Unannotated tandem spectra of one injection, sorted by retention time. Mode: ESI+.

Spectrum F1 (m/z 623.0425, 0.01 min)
#1 269.936 [5]
#2 289.941 [5]
#3 331.953 [12]
#4 351.959 [6]
#5 393.970 [18]
#6 413.977 [13]
#7 415.973 [14]
#8 455.988 [17]
#9 475.992 [21]
#10 477.989 [33]
#11 540.005 [100]
#12 541.008 [11]
#13 558.018 [31]

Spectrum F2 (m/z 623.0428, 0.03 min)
#1 331.951 [6]
#2 351.960 [8]
#3 393.971 [14]
#4 413.977 [9]
#5 415.973 [14]
#6 455.986 [19]
#7 457.988 [5]
#8 475.995 [21]
#9 477.990 [37]
#10 540.006 [100]
#11 541.007 [11]
#12 558.016 [29]

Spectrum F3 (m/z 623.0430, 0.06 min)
#1 289.943 [6]
#2 331.953 [8]
#3 351.959 [8]
#4 353.953 [5]
#5 393.969 [18]
#6 413.976 [8]
#7 415.970 [11]
#8 455.987 [17]
#9 457.981 [5]
#10 475.995 [19]
#11 477.990 [38]
#12 540.005 [100]
#13 541.009 [11]
#14 558.017 [32]

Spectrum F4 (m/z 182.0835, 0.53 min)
#1 65.038 [6]
#2 77.038 [18]
#3 91.054 [100]
#4 92.057 [4]
#5 94.041 [3]
#6 95.048 [27]
#7 103.054 [3]
#8 105.045 [10]
#9 107.048 [28]
#10 117.056 [4]
#11 118.064 [4]
#12 119.048 [18]
#13 123.043 [6]
#14 136.074 [6]

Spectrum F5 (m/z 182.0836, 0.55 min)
#1 65.039 [6]
#2 77.038 [22]
#3 79.054 [3]
#4 91.054 [100]
#5 92.057 [7]
#6 94.042 [3]
#7 95.048 [32]
#8 103.053 [3]
#9 105.045 [10]
#10 107.049 [26]
#11 118.063 [3]
#12 119.048 [12]
#13 123.043 [8]
#14 136.074 [7]

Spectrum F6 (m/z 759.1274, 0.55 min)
#1 121.064 [34]
#2 122.067 [4]
#3 138.090 [16]
#4 622.028 [100]
#5 623.030 [17]
#6 624.030 [4]

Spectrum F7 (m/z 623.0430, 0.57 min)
#1 331.953 [8]
#2 393.969 [16]
#3 413.977 [12]
#4 415.972 [13]
#5 455.989 [19]
#6 457.985 [6]
#7 475.993 [19]
#8 477.988 [35]
#9 540.006 [100]
#10 541.006 [12]
#11 558.015 [31]

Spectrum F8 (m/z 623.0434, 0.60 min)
#1 331.954 [8]
#2 351.962 [7]
#3 353.953 [5]
#4 393.970 [20]
#5 413.975 [8]
#6 415.972 [11]
#7 455.987 [16]
#8 457.982 [5]
#9 475.993 [20]
#10 477.989 [39]
#11 478.985 [5]
#12 540.006 [100]
#13 541.008 [12]
#14 558.017 [37]

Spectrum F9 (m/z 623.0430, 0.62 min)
#1 331.952 [7]
#2 351.959 [5]
#3 373.962 [5]
#4 393.971 [16]
#5 413.977 [11]
#6 415.971 [11]
#7 455.987 [20]
#8 457.980 [6]
#9 475.993 [16]
#10 477.989 [32]
#11 540.005 [100]
#12 541.008 [11]
#13 558.017 [30]

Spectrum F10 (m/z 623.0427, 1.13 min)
#1 289.944 [5]
#2 290.925 [5]
#3 291.936 [5]
#4 331.954 [9]
#5 351.961 [5]
#6 393.970 [20]
#7 413.978 [12]
#8 415.972 [11]
#9 455.985 [16]
#10 475.995 [19]
#11 477.988 [36]
#12 540.006 [100]
#13 541.007 [10]
#14 558.019 [30]

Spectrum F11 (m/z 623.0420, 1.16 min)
#1 331.954 [8]
#2 351.959 [5]
#3 393.970 [15]
#4 413.976 [11]
#5 415.975 [14]
#6 455.987 [20]
#7 475.993 [22]
#8 477.990 [38]
#9 540.006 [100]
#10 541.012 [12]
#11 558.016 [32]
#12 559.022 [6]

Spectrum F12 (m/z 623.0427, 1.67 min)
#1 289.942 [6]
#2 331.954 [9]
#3 351.960 [7]
#4 393.971 [20]
#5 413.977 [11]
#6 415.970 [12]
#7 455.989 [17]
#8 457.984 [5]
#9 475.994 [20]
#10 477.989 [31]
#11 478.989 [6]
#12 540.006 [100]
#13 541.007 [12]
#14 558.017 [29]

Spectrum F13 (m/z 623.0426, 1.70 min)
#1 289.943 [5]
#2 291.939 [6]
#3 331.955 [7]
#4 351.960 [7]
#5 393.970 [21]
#6 413.978 [14]
#7 415.973 [12]
#8 455.987 [17]
#9 457.983 [7]
#10 475.994 [20]
#11 477.988 [35]
#12 540.006 [100]
#13 541.010 [11]
#14 558.017 [32]

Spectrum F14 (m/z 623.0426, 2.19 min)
#1 289.942 [6]
#2 290.926 [5]
#3 331.953 [9]
#4 351.961 [6]
#5 393.968 [14]
#6 413.978 [12]
#7 415.973 [13]
#8 455.986 [19]
#9 457.981 [5]
#10 475.993 [21]
#11 477.990 [36]
#12 540.006 [100]
#13 541.007 [12]
#14 558.018 [39]

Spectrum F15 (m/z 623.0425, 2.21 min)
#1 289.943 [5]
#2 331.955 [8]
#3 351.960 [6]
#4 393.969 [19]
#5 413.979 [10]
#6 415.973 [15]
#7 455.986 [19]
#8 457.984 [5]
#9 475.996 [22]
#10 477.992 [30]
#11 478.989 [5]
#12 540.006 [100]
#13 541.009 [11]
#14 558.017 [30]

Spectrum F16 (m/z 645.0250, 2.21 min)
#1 643.062 [5]
#2 643.241 [100]

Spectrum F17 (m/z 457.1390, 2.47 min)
#1 295.079 [5]
#2 455.124 [15]
#3 457.133 [100]

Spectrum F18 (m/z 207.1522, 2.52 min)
#1 65.040 [5]
#2 72.081 [20]
#3 91.053 [100]
#4 92.058 [8]
#5 115.054 [35]
#6 117.057 [14]
#7 118.064 [45]
#8 119.069 [9]
#9 130.065 [13]
#10 132.080 [7]
#11 142.063 [8]
#12 143.072 [18]
#13 144.078 [10]
#14 170.059 [7]

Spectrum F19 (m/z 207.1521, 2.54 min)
#1 65.039 [5]
#2 72.081 [9]
#3 84.961 [5]
#4 91.054 [100]
#5 92.057 [11]
#6 107.050 [5]
#7 115.054 [32]
#8 116.060 [6]
#9 117.057 [17]
#10 118.065 [38]
#11 130.065 [15]
#12 142.064 [5]
#13 143.072 [24]
#14 144.084 [7]

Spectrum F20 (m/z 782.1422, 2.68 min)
#1 144.080 [100]
#2 145.083 [8]
#3 146.089 [2]
#4 161.107 [29]
#5 622.029 [22]
#6 623.030 [3]

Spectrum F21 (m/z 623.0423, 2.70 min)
#1 269.938 [4]
#2 331.952 [7]
#3 351.958 [8]
#4 393.970 [15]
#5 395.969 [5]
#6 413.975 [9]
#7 415.971 [14]
#8 455.991 [15]
#9 475.993 [17]
#10 477.990 [39]
#11 478.988 [6]
#12 540.006 [100]
#13 541.006 [9]
#14 558.016 [33]

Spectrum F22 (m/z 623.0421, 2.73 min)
#1 289.944 [7]
#2 331.954 [8]
#3 351.961 [10]
#4 353.958 [4]
#5 393.970 [21]
#6 413.975 [10]
#7 415.970 [15]
#8 455.988 [13]
#9 457.979 [6]
#10 475.993 [25]
#11 477.990 [38]
#12 540.006 [100]
#13 541.008 [12]
#14 558.016 [37]

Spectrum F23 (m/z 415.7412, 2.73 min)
#1 72.080 [25]
#2 86.096 [41]
#3 129.101 [45]
#4 157.097 [16]
#5 185.164 [100]
#6 213.160 [40]
#7 226.118 [17]
#8 244.129 [15]
#9 248.159 [19]
#10 266.143 [19]
#11 284.124 [25]
#12 363.188 [16]
#13 371.160 [25]
#14 412.217 [21]

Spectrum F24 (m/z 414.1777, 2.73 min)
#1 72.081 [27]
#2 86.096 [33]
#3 129.101 [30]
#4 157.094 [19]
#5 185.090 [25]
#6 185.163 [100]
#7 186.166 [15]
#8 213.158 [44]
#9 226.117 [16]
#10 244.128 [29]
#11 248.161 [19]
#12 284.124 [40]
#13 363.188 [16]
#14 371.154 [32]

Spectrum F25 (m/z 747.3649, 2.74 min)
#1 70.063 [5]
#2 97.026 [7]
#3 173.131 [11]
#4 244.128 [100]
#5 245.130 [7]
#6 286.103 [8]
#7 298.144 [7]
#8 316.154 [9]
#9 345.179 [8]
#10 468.204 [9]
#11 486.225 [11]
#12 504.230 [9]

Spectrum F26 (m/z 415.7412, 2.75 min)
#1 70.066 [23]
#2 72.080 [28]
#3 86.096 [64]
#4 129.101 [80]
#5 185.095 [25]
#6 185.164 [100]
#7 186.168 [22]
#8 213.158 [52]
#9 226.118 [28]
#10 244.128 [27]
#11 248.162 [30]
#12 266.142 [32]
#13 284.121 [56]
#14 371.155 [22]

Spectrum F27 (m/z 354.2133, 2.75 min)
#1 72.079 [7]
#2 91.055 [9]
#3 119.049 [9]
#4 129.100 [26]
#5 136.074 [100]
#6 137.077 [12]
#7 147.042 [10]
#8 181.098 [11]
#9 239.147 [12]
#10 240.134 [25]
#11 292.129 [7]
#12 311.208 [11]
#13 321.198 [7]
#14 339.202 [12]

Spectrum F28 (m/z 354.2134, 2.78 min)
#1 72.083 [6]
#2 119.049 [12]
#3 128.085 [6]
#4 129.099 [14]
#5 136.074 [100]
#6 137.077 [15]
#7 166.090 [6]
#8 181.097 [18]
#9 220.934 [6]
#10 239.150 [15]
#11 240.136 [10]
#12 257.164 [6]
#13 292.122 [6]
#14 293.200 [8]

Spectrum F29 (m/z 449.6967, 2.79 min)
#1 70.065 [26]
#2 104.052 [10]
#3 110.069 [20]
#4 133.059 [17]
#5 181.105 [14]
#6 192.077 [25]
#7 209.103 [100]
#8 210.107 [18]
#9 213.087 [43]
#10 214.091 [10]
#11 230.113 [82]
#12 231.115 [12]
#13 247.120 [16]
#14 308.170 [22]

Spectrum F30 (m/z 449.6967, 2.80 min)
#1 70.065 [34]
#2 104.052 [14]
#3 110.070 [26]
#4 129.102 [10]
#5 166.060 [15]
#6 181.108 [20]
#7 192.077 [32]
#8 209.103 [92]
#9 210.104 [18]
#10 213.087 [49]
#11 230.114 [100]
#12 231.116 [15]
#13 308.173 [41]
#14 423.192 [10]

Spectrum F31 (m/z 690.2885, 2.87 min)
#1 70.064 [7]
#2 133.061 [4]
#3 213.083 [4]
#4 230.113 [100]
#5 231.118 [10]
#6 326.125 [3]
#7 330.128 [36]
#8 331.136 [11]
#9 349.142 [3]
#10 361.160 [3]
#11 385.172 [6]
#12 386.159 [3]
#13 427.177 [4]
#14 428.215 [5]

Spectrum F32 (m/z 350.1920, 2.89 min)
#1 74.058 [7]
#2 86.095 [30]
#3 102.053 [8]
#4 110.070 [41]
#5 120.081 [7]
#6 129.101 [14]
#7 136.075 [8]
#8 142.121 [7]
#9 156.076 [100]
#10 157.080 [11]
#11 187.143 [79]
#12 189.086 [20]
#13 217.080 [17]
#14 269.161 [17]

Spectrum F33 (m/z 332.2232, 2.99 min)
#1 70.066 [8]
#2 72.081 [41]
#3 74.058 [20]
#4 84.045 [13]
#5 86.096 [13]
#6 101.070 [18]
#7 108.079 [5]
#8 110.097 [9]
#9 128.105 [31]
#10 129.101 [8]
#11 173.127 [100]
#12 174.129 [12]
#13 202.017 [5]

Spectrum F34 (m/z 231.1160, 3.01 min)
#1 117.067 [7]
#2 118.063 [11]
#3 129.068 [7]
#4 130.064 [34]
#5 143.073 [100]
#6 144.078 [10]
#7 154.064 [10]
#8 156.080 [24]
#9 157.087 [15]
#10 158.095 [75]
#11 159.099 [7]
#12 167.073 [17]
#13 168.079 [29]
#14 169.085 [7]

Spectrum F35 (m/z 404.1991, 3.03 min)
#1 72.080 [12]
#2 84.081 [8]
#3 86.097 [9]
#4 88.042 [7]
#5 120.082 [13]
#6 129.101 [7]
#7 132.080 [24]
#8 144.082 [33]
#9 159.091 [100]
#10 160.091 [7]
#11 170.058 [24]
#12 172.070 [8]
#13 226.118 [7]
#14 245.090 [29]

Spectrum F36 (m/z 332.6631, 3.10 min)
#1 70.065 [23]
#2 74.060 [18]
#3 84.045 [10]
#4 86.096 [17]
#5 110.070 [26]
#6 120.079 [46]
#7 136.075 [82]
#8 156.075 [100]
#9 175.094 [10]
#10 192.103 [16]
#11 235.120 [39]
#12 237.123 [37]
#13 253.130 [27]
#14 254.135 [18]

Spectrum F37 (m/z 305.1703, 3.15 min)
#1 84.080 [46]
#2 86.096 [32]
#3 110.071 [7]
#4 128.108 [19]
#5 129.102 [100]
#6 130.083 [6]
#7 132.080 [6]
#8 147.111 [6]
#9 157.099 [6]
#10 159.086 [8]
#11 173.128 [41]
#12 207.100 [6]
#13 209.090 [7]
#14 294.178 [6]

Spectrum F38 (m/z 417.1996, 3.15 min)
#1 84.041 [6]
#2 110.070 [33]
#3 120.080 [100]
#4 121.085 [5]
#5 195.089 [8]
#6 197.095 [7]
#7 201.122 [7]
#8 217.100 [15]
#9 225.102 [6]
#10 235.109 [12]
#11 282.125 [5]
#12 302.163 [6]
#13 317.153 [11]
#14 371.171 [11]

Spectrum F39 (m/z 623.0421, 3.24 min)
#1 289.941 [6]
#2 331.953 [6]
#3 393.969 [14]
#4 413.978 [12]
#5 415.972 [13]
#6 455.986 [17]
#7 457.984 [6]
#8 475.991 [17]
#9 477.989 [37]
#10 540.006 [100]
#11 541.011 [12]
#12 558.016 [35]

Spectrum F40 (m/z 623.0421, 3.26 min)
#1 289.944 [5]
#2 331.954 [8]
#3 351.958 [7]
#4 393.970 [19]
#5 413.978 [10]
#6 415.974 [10]
#7 455.988 [15]
#8 475.992 [19]
#9 477.990 [39]
#10 478.981 [5]
#11 540.007 [100]
#12 541.008 [9]
#13 558.017 [28]
#14 559.020 [5]

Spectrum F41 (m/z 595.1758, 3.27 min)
#1 295.058 [33]
#2 307.061 [29]
#3 325.070 [64]
#4 337.069 [53]
#5 349.067 [29]
#6 355.080 [34]
#7 379.082 [100]
#8 391.082 [21]
#9 409.092 [48]
#10 421.094 [39]
#11 427.099 [54]
#12 439.106 [36]
#13 457.113 [78]
#14 559.147 [26]

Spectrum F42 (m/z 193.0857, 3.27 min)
#1 77.038 [9]
#2 104.047 [9]
#3 107.048 [15]
#4 118.064 [10]
#5 128.049 [100]
#6 129.047 [32]
#7 132.045 [15]
#8 133.054 [5]
#9 135.044 [6]
#10 146.060 [42]
#11 147.060 [7]

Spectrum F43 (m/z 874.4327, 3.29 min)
#1 383.194 [13]
#2 401.204 [100]
#3 402.213 [19]
#4 403.199 [6]
#5 411.189 [6]
#6 456.216 [19]
#7 474.228 [14]
#8 502.248 [19]
#9 503.256 [6]
#10 553.261 [13]
#11 739.326 [10]
#12 757.343 [7]
#13 838.406 [9]
#14 874.421 [58]

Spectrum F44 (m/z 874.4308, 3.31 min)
#1 213.083 [6]
#2 253.138 [12]
#3 286.140 [6]
#4 373.178 [6]
#5 401.203 [100]
#6 402.199 [7]
#7 402.225 [6]
#8 456.216 [9]
#9 474.218 [7]
#10 484.251 [6]
#11 502.246 [7]
#12 739.330 [8]
#13 757.333 [8]
#14 874.419 [16]

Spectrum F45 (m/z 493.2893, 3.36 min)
#1 86.096 [22]
#2 112.110 [12]
#3 119.049 [36]
#4 120.058 [24]
#5 129.137 [24]
#6 155.117 [65]
#7 212.176 [12]
#8 214.192 [27]
#9 229.204 [15]
#10 251.068 [33]
#11 265.086 [100]
#12 266.088 [23]
#13 464.249 [17]
#14 476.250 [13]

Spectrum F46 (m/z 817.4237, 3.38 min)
#1 195.096 [6]
#2 356.155 [6]
#3 440.251 [100]
#4 441.252 [30]
#5 541.299 [19]
#6 672.038 [6]
#7 799.416 [6]
#8 817.412 [17]

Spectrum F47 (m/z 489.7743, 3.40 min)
#1 84.079 [13]
#2 86.096 [100]
#3 90.054 [16]
#4 120.080 [82]
#5 121.082 [13]
#6 129.101 [54]
#7 183.113 [17]
#8 200.140 [22]
#9 201.121 [35]
#10 229.119 [38]
#11 230.074 [34]
#12 237.122 [17]
#13 242.185 [12]
#14 343.162 [30]

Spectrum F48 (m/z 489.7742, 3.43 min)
#1 84.080 [12]
#2 86.096 [95]
#3 90.056 [17]
#4 120.080 [100]
#5 129.101 [35]
#6 183.113 [26]
#7 201.121 [41]
#8 229.116 [67]
#9 230.076 [28]
#10 237.123 [17]
#11 244.092 [12]
#12 343.163 [41]
#13 344.161 [14]
#14 431.239 [15]

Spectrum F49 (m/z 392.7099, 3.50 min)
#1 102.055 [11]
#2 110.071 [11]
#3 120.080 [100]
#4 121.083 [11]
#5 166.086 [44]
#6 181.105 [20]
#7 192.076 [13]
#8 209.103 [88]
#9 210.103 [10]
#10 231.113 [14]
#11 277.120 [17]
#12 322.186 [68]
#13 323.188 [14]
#14 376.195 [12]

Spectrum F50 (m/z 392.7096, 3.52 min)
#1 102.053 [24]
#2 110.071 [15]
#3 120.080 [74]
#4 121.084 [9]
#5 141.103 [9]
#6 166.059 [15]
#7 166.086 [48]
#8 181.108 [19]
#9 192.076 [21]
#10 209.103 [100]
#11 231.113 [11]
#12 261.136 [13]
#13 279.142 [15]
#14 322.188 [53]

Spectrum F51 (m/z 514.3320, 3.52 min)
#1 70.065 [8]
#2 86.095 [21]
#3 120.078 [5]
#4 143.120 [4]
#5 169.131 [3]
#6 187.107 [100]
#7 187.142 [5]
#8 188.112 [17]
#9 197.130 [18]
#10 198.131 [4]
#11 215.140 [10]
#12 300.194 [9]
#13 310.213 [7]
#14 440.140 [5]

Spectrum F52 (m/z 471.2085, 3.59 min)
#1 95.011 [22]
#2 95.050 [10]
#3 105.069 [18]
#4 133.065 [19]
#5 147.044 [10]
#6 161.059 [100]
#7 175.076 [10]
#8 187.109 [10]
#9 197.092 [10]
#10 199.112 [9]
#11 213.089 [22]
#12 215.104 [11]
#13 425.195 [63]
#14 426.196 [10]

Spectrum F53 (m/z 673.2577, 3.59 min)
#1 161.060 [5]
#2 203.051 [100]
#3 204.055 [7]
#4 397.165 [3]
#5 415.178 [4]
#6 449.193 [22]
#7 450.189 [6]
#8 493.183 [23]
#9 494.193 [9]
#10 511.195 [5]
#11 512.189 [4]
#12 543.189 [4]
#13 629.256 [18]
#14 630.257 [9]

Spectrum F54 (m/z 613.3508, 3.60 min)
#1 136.074 [7]
#2 155.081 [6]
#3 157.096 [5]
#4 197.127 [5]
#5 203.136 [6]
#6 252.173 [5]
#7 260.164 [5]
#8 272.157 [9]
#9 280.167 [5]
#10 354.185 [8]
#11 387.220 [11]
#12 388.235 [6]
#13 610.314 [5]
#14 613.342 [100]

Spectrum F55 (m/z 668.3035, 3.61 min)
#1 116.076 [10]
#2 161.059 [31]
#3 203.052 [100]
#4 375.178 [24]
#5 407.180 [15]
#6 425.199 [29]
#7 449.198 [20]
#8 471.204 [30]
#9 472.200 [10]
#10 493.181 [29]
#11 511.203 [21]
#12 622.024 [42]
#13 623.027 [17]
#14 629.272 [11]

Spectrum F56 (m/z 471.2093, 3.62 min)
#1 86.096 [10]
#2 95.013 [21]
#3 105.069 [14]
#4 161.058 [100]
#5 177.056 [14]
#6 195.082 [12]
#7 205.045 [12]
#8 206.116 [19]
#9 213.092 [17]
#10 236.130 [11]
#11 367.187 [13]
#12 425.198 [39]
#13 426.200 [17]
#14 427.206 [11]

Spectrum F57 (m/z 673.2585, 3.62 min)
#1 203.051 [100]
#2 204.061 [9]
#3 415.170 [4]
#4 449.199 [11]
#5 450.200 [4]
#6 451.207 [5]
#7 493.181 [38]
#8 494.187 [12]
#9 511.195 [14]
#10 512.195 [12]
#11 611.256 [6]
#12 629.260 [36]
#13 630.253 [7]
#14 631.261 [5]

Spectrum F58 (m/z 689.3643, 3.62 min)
#1 215.138 [28]
#2 216.147 [5]
#3 249.124 [13]
#4 259.116 [7]
#5 277.117 [6]
#6 312.192 [100]
#7 313.194 [19]
#8 413.233 [8]
#9 420.691 [6]

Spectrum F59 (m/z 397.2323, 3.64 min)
#1 84.080 [16]
#2 86.096 [36]
#3 87.055 [11]
#4 120.078 [19]
#5 128.108 [9]
#6 129.101 [61]
#7 167.067 [9]
#8 173.128 [100]
#9 209.093 [13]
#10 226.117 [31]
#11 231.147 [10]
#12 233.167 [9]
#13 244.129 [19]
#14 391.197 [28]

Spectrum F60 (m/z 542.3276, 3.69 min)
#1 70.065 [15]
#2 86.095 [12]
#3 110.070 [9]
#4 120.078 [10]
#5 136.076 [7]
#6 173.091 [28]
#7 183.076 [6]
#8 201.085 [14]
#9 227.105 [5]
#10 227.180 [6]
#11 229.155 [100]
#12 230.160 [14]
#13 258.136 [6]

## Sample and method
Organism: Homo sapiens
Instrument: maXis
This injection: clinical group: Crohn's disease; material: feces
Study: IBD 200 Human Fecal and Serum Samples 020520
